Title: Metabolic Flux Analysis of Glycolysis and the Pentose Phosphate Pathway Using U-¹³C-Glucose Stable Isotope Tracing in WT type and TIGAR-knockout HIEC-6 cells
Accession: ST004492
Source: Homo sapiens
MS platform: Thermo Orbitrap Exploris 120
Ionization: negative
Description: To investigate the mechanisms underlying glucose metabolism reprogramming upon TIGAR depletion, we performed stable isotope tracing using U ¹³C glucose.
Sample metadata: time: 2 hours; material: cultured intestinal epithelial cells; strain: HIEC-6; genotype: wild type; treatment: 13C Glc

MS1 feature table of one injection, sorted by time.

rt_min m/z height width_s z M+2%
4.01 469.0497 1.5e6 6 - -
4.01 619.0194 1.4e6 4 - -
4.01 701.0226 1.3e6 7 - -
4.01 537.0168 1.3e6 2 - -
4.01 469.0467 1.1e6 2 - -
4.01 117.2580 6.3e5 10 - -
4.01 76.2560 7.1e5 3 - -
4.01 865.0289 6.2e5 2 - -
4.01 974.5573 5.4e5 2 - -
4.01 124.0017 5.2e5 5 - -
4.02 1019.0058 7.3e5 2 - -
4.02 97.7837 6.5e5 9 - -
4.02 554.0401 1.7e6 8 - -
4.02 920.5475 1.5e6 4 - -
4.02 716.0218 7.4e5 2 - -
4.03 1043.5524 1.6e6 2 - -
4.03 455.0136 9.7e5 5 - -
4.03 308.0308 8.4e5 2 - -
4.03 1003.5535 8.1e5 5 - -
4.03 649.0090 6.1e5 3 - -
4.03 964.0556 5.7e5 4 - -
4.04 373.0104 1.3e6 4 - -
4.04 127.0013 1.2e6 6 - -
4.04 96.7570 7.3e5 3 - -
4.04 606.8419 6.1e5 2 - -
4.04 388.0210 8.3e5 7 - -
4.04 106.7838 1.6e6 4 - -
4.05 527.9911 1.3e6 5 - -
4.05 986.0114 1.1e6 3 - -
4.05 137.7590 6.4e5 6 - -
4.05 158.2599 5.7e5 8 - -
4.06 606.8333 8.0e5 9 - -
4.06 780.0319 1.6e6 2 - -
4.06 370.0165 1.6e6 3 - -
4.06 88.6722 8.7e5 11 - -
4.06 879.5459 5.8e5 2 - -
4.06 224.0266 4.7e5 4 - -
4.07 288.0134 1.0e6 2 - -
4.07 470.0436 7.1e5 2 - -
4.07 944.0370 6.9e5 2 - -
4.07 76.2561 6.7e5 3 - -
4.07 140.9993 5.2e5 2 - -
4.07 882.0525 9.2e5 8 - -
4.07 305.0059 8.7e5 1 - -
4.08 469.0509 1.5e6 6 - -
4.08 73.5628 6.1e5 1 - -
4.08 551.0597 1.8e6 2 - -
4.08 633.0689 1.5e6 5 - -
4.08 390.0337 1.1e6 12 - -
4.08 1016.5607 8.4e5 2 - -
4.08 427.0187 7.5e5 2 - -
4.08 991.0766 6.5e5 2 - -
4.08 269.7052 5.3e5 2 - -
4.09 932.0275 1.2e6 3 - -
4.09 171.0468 5.5e5 2 - -
4.09 469.0072 1.8e6 15 - -
4.09 223.0128 1.2e6 11 - -
4.09 472.0370 1.1e6 12 - -
4.09 891.0255 8.0e5 3 - -
4.09 921.0492 7.8e5 3 - -
4.10 79.6719 3.7e5 3 - -
4.11 305.0117 1.8e6 7 - -
4.11 1014.5310 9.0e5 9 - -
4.11 1045.0549 5.6e5 5 - -
4.12 932.5285 7.8e5 5 - -
4.12 76.2561 5.9e5 2 - -
4.12 319.0947 6.4e5 8 - -
4.13 964.0559 7.0e5 5 - -
4.13 731.0118 6.4e5 3 - -
4.13 99.0063 5.4e5 2 - -
4.13 137.7588 4.4e5 2 - -
4.13 305.0346 1.8e6 4 - -
4.13 1003.5523 6.1e5 3 - -
4.14 1015.0320 9.8e5 2 - -
4.14 480.0006 6.2e5 3 - -
4.14 259.0911 1.4e6 2 - -
4.14 856.0783 1.3e6 4 - -
4.14 305.0387 1.0e6 4 - -
4.14 282.0571 1.9e6 4 - -
4.14 387.0421 1.7e6 1 - -
4.14 201.0575 1.0e6 3 - -
4.15 223.0286 9.5e5 2 - -
4.15 529.0696 8.8e5 4 - -
4.15 119.0544 7.0e5 3 - -
4.15 938.0816 8.5e5 4 - -
4.15 76.2561 6.0e5 4 - -
4.15 158.2599 4.3e5 7 - -
4.16 447.0665 7.1e5 2 - -
4.16 141.0347 5.4e5 4 - -
4.16 96.7570 5.3e5 2 - -
4.16 932.5284 7.5e5 5 - -
4.16 850.0230 6.6e5 3 - -
4.16 209.0044 4.6e5 8 - -
4.17 305.0346 1.9e6 4 - -
4.17 387.0425 1.7e6 3 - -
4.17 633.0693 1.4e6 5 - -
4.17 469.0511 1.4e6 5 - -
4.17 203.0741 1.2e6 2 - -
4.17 223.0272 1.0e6 9 - -
4.17 879.5466 6.0e5 3 - -
